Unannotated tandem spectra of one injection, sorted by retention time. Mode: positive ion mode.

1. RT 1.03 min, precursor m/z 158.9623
strong (above 15% of base peak)	86.953, 72.937, 56.942, 55.934

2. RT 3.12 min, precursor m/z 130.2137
strong (above 15% of base peak)	71.086, 57.070, 43.054
weak (below 15%)	41.038

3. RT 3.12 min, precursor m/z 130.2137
strong (above 15% of base peak)	43.054, 41.038
weak (below 15%)	57.070, 55.054

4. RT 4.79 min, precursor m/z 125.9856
strong (above 15% of base peak)	40.970
weak (below 15%)	84.912, 58.960, 57.935

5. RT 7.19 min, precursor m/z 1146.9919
strong (above 15% of base peak)	1146.998, 494.564
weak (below 15%)	495.564

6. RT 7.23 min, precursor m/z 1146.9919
strong (above 15% of base peak)	1147.001, 494.566
weak (below 15%)	1139.613, 495.571, 59.967

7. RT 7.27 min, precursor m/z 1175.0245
strong (above 15% of base peak)	1175.032, 494.565

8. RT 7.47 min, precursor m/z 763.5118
strong (above 15% of base peak)	101.071, 60.044, 59.060

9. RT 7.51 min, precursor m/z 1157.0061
strong (above 15% of base peak)	1157.014, 494.566
weak (below 15%)	495.567

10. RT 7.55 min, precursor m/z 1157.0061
strong (above 15% of base peak)	1157.013, 494.566
weak (below 15%)	495.565

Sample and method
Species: Phaeobacter piscinae
Mass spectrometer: 6540 Q-TOF LC/MS
Strain: S26
Genome: PRJNA266107
Time: 17 h
Data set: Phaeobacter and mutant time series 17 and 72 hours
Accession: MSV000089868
